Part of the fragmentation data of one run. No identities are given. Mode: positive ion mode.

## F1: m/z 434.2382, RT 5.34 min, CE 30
# ProductMz|I
88.1123|999
74.0966|559
113.0594|481
59.0601|467

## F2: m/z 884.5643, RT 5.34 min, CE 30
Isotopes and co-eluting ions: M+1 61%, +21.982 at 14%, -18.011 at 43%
# ProductMz|I
184.0731|999

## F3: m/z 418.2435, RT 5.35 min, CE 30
# ProductMz|I
88.1120|999
123.0800|533
210.3613|440
161.6681|426
108.6821|397
56.6072|368

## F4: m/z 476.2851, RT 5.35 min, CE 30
# ProductMz|I
88.1122|999
264.2991|546
120.1024|532
117.9653|511
69.0704|498

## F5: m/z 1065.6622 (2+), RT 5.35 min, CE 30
# ProductMz|I
1065.6610|999
216.1223|934
166.1589|313
298.2004|278
285.1828|256
202.1078|206
499.3040|162
1833.1215|149
533.3358|145
1832.1338|141
581.3840|134
675.4254|128
568.3611|116
284.1860|114
782.4840|103
217.1273|102
858.0435|101
958.0957|98
982.5889|96
674.9199|93
958.6208|90
367.2596|89
1548.9449|89
857.5530|87
533.8392|87
574.3685|85
574.8741|83
1834.1217|77
392.2437|76
959.0959|75
816.5136|73
817.0073|73
485.2820|68
716.4645|66
1265.7767|66
817.5205|66

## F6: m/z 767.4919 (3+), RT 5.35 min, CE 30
# ProductMz|I
184.0731|999
767.4962|523
216.1231|309
202.1074|223
184.1685|141
285.1833|113
185.0770|102
533.3327|97
628.7512|89
1001.6384|84
325.7232|84
284.1860|79
1002.1368|73
367.2612|71
485.2844|70
567.3655|69
375.7653|66
666.7643|63
618.4114|59
1265.7788|59
166.1588|58
476.3162|58
696.1215|56
868.5551|55
517.8538|54
476.8188|53
617.9128|52
1151.7360|50
467.3155|49
695.7870|49
568.3568|47
298.2015|46
650.4360|45
695.4523|45
385.2694|41
629.0881|39

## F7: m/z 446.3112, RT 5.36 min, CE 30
# ProductMz|I
88.1121|999
111.0810|397
251.8130|351
312.9365|337
120.8362|323
254.9214|312
102.8849|312

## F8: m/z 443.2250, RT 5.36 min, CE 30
# ProductMz|I
104.9133|999
421.9498|770
216.2387|769
152.0521|757

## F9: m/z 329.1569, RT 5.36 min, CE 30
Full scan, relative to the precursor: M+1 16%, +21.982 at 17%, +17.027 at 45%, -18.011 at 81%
# ProductMz|I
329.1590|999
120.8363|896
96.0509|814
107.3018|798

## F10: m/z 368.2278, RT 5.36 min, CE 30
# ProductMz|I
71.9277|999

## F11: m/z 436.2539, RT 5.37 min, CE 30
# ProductMz|I
149.0231|999
167.0336|258
71.0854|170
57.0699|102

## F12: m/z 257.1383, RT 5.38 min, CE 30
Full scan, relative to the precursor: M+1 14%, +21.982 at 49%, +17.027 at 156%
# ProductMz|I
56.0479|999

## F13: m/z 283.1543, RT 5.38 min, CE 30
# ProductMz|I
283.1517|999
83.4278|813
269.9497|717
243.4886|689
53.5034|670
108.4710|663

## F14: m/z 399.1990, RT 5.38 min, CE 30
# ProductMz|I
59.0601|999
79.9337|936
169.0867|924
123.0423|906
145.1628|892

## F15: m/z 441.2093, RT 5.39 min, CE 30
# ProductMz|I
175.0454|999
177.1329|636
242.2832|618
137.9720|598

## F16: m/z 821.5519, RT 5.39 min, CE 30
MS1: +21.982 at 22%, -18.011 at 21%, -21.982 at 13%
# ProductMz|I
184.0731|999
185.0769|99
86.0963|32

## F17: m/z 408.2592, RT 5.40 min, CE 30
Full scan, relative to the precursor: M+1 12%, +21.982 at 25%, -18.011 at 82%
# ProductMz|I
97.0650|999
71.7512|968
50.0405|762
94.0553|755
88.1858|732

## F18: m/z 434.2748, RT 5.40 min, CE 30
# ProductMz|I
88.1122|999
123.0798|784
97.0649|674
74.0960|645

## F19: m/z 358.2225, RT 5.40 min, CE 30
# ProductMz|I
115.0385|999
88.1119|337
116.0422|244
157.5704|117

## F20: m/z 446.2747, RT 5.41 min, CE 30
# ProductMz|I
88.1122|999
100.3682|388
66.9342|338
53.5463|315
54.0943|308
91.3889|307
59.1374|301
136.4190|288

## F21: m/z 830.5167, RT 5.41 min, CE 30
# ProductMz|I
184.0731|999
647.4641|97
184.0523|51
185.0764|47
341.3040|31

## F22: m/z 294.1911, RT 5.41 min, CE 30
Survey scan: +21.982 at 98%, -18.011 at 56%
# ProductMz|I
162.5300|999
138.3866|959
60.9676|868
167.4373|853
248.1142|807

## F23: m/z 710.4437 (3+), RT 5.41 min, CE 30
# ProductMz|I
216.1230|999
710.4456|597
202.1069|307
533.3337|223
916.5569|172
184.0729|166
982.5883|163
533.8306|162
485.2875|150
391.7447|136
284.6839|132
285.1839|127
639.4048|126
284.1867|124
917.0768|124
217.1271|123
432.7841|113
639.0751|108
639.7388|102
567.3649|101
768.4694|96
298.2005|95
917.5596|87
983.6039|86
426.2740|81
544.6708|78
699.4075|78
572.7064|75
499.3035|74
392.2456|70
242.1393|69
769.4783|69
572.0373|69
572.3729|67
325.7267|67
775.4755|66

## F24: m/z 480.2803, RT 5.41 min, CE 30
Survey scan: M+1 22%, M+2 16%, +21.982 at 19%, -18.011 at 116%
# ProductMz|I
88.1119|999
59.0602|502
314.2449|401
244.9798|381
302.1023|334
136.9367|293

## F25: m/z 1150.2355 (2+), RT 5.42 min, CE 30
# ProductMz|I
1150.2401|999
184.1694|302
216.1228|280
166.1587|170
285.1811|165
202.1074|141
298.2015|119
499.3010|98
385.2704|88
999.6467|69
485.2850|68
2002.2739|65
367.2601|65
284.1847|61
901.5947|58
768.4686|52
581.3825|51
1043.1794|51
568.3627|51
2116.3064|48
750.5032|47
851.5374|47
567.3669|46
958.6063|46
1718.0935|46
2001.2841|45
302.1963|45
1719.0870|42
858.0546|42
1832.1254|41
467.3441|41
943.1290|40
1434.9202|40
942.6318|40
1833.1311|38
668.4487|37

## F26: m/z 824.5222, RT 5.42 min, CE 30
# ProductMz|I
184.0732|999
185.0762|45

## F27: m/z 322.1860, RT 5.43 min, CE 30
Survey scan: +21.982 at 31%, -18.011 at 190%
# ProductMz|I
166.8766|999
183.5008|859
61.5126|832
57.1935|801
128.5725|789
98.1715|751
58.7263|736

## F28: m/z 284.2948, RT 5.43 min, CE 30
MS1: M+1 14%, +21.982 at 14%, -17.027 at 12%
# ProductMz|I
284.2950|999
89.7588|187
263.5694|171
103.7301|165
146.0029|161
56.4363|145

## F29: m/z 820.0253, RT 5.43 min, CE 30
# ProductMz|I
184.0732|999
86.0963|38
637.4183|33

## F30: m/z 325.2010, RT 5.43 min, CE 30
# ProductMz|I
76.8866|999
68.9871|876
100.8974|868
57.9545|860
84.0861|830

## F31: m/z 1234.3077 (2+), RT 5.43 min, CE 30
# ProductMz|I
1234.3092|999
184.1694|695
285.1822|229
1084.2098|227
1043.1659|220
1235.8103|205
385.2709|195
2285.4675|193
801.0297|184
942.6240|166
1083.7170|162
1084.7091|134
202.1086|134
2001.2358|134
2003.3011|129
284.1875|128
467.3531|126
1042.6805|116
1184.7606|113
2275.3523|107
526.5215|96
316.4656|95
328.7681|95
375.7668|91
244.4887|91
254.6679|82
201.9067|80

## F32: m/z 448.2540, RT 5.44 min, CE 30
# ProductMz|I
88.1121|999
106.0008|218
50.8365|209
305.3155|203

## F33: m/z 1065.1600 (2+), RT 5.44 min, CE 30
# ProductMz|I
1065.1652|999
216.1228|788
298.2008|263
166.1587|193
202.1075|179
285.1810|161
499.3014|160
1832.1302|145
674.9236|144
533.3329|141
1833.1207|138
485.2868|134
782.4807|120
391.7416|118
816.5137|115
1548.9480|115
581.3808|114
958.0979|105
857.5532|104
958.6037|100
817.0095|91
1265.7596|87
367.2587|85
284.1854|81
982.5828|81
715.9641|77
574.3733|76
675.4160|74
768.4586|73
284.6826|66
567.3674|66
432.7810|66
858.0474|61
217.1269|60
1549.9491|59
699.4070|58

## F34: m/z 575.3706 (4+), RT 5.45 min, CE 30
# ProductMz|I
575.3689|999
284.6847|445
202.1076|402
521.8465|265
216.1236|260
334.7293|250
184.1340|245
522.3494|234
485.2885|218
335.2299|213
285.1810|192
477.9840|183
717.9521|181
391.7439|175
2105.2932|172
426.2746|172
679.2244|171
375.7713|168
284.1817|161
522.0868|160
567.3598|159
699.4069|154
412.2764|153
551.0906|148
204.5584|134
461.2217|132
221.0779|121

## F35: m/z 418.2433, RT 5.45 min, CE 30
# ProductMz|I
88.1119|999
123.0808|968
56.5986|778
81.7437|765
403.4466|751
129.5414|731
62.4641|640

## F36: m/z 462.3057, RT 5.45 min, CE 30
# ProductMz|I
88.1121|999
59.0604|443
55.0431|384
408.6533|382
405.1041|365
102.1277|359

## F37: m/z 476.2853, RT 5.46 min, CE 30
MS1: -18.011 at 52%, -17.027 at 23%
# ProductMz|I
88.1117|999
75.4669|940
51.6674|909
88.6680|905
357.8952|886
83.6159|836
63.4940|806

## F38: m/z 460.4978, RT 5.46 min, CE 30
# ProductMz|I
119.0851|999
88.1120|854
59.0602|544
189.1847|457
143.0947|446
113.0605|415
123.1163|408
83.0162|375

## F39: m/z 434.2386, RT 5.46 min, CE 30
# ProductMz|I
88.1122|999
149.0237|732
213.6382|424
204.6004|372
167.5623|370
152.5082|317

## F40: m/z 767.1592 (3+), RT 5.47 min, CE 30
# ProductMz|I
767.1603|999
184.0734|898
202.1072|354
216.1237|253
184.1699|190
695.7859|175
426.2756|165
284.1856|152
533.3348|151
285.1831|149
695.4587|149
485.2848|139
476.3189|135
868.5570|133
476.8167|126
375.7705|111
1265.7537|110
1001.6260|108
617.9032|108
367.2618|102
666.7645|98
568.3670|97
574.3714|96
166.1597|96
674.9273|94
298.2032|91
733.4519|85
325.7209|84
517.3559|80
567.3605|77
432.7845|77
667.1072|76
733.8018|75
983.6074|73
334.7332|73
1001.1451|70

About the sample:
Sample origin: Caenorhabditis elegans
Instrument: Thermo Orbitrap ID-X Tribrid
Genotype: wild type
Material: whole worms (day 1 adults)
Medium: NGM plates with OP50, 51 mM NaCl
Method: positive mode lipidomics, C18
Time: day 1 adult
This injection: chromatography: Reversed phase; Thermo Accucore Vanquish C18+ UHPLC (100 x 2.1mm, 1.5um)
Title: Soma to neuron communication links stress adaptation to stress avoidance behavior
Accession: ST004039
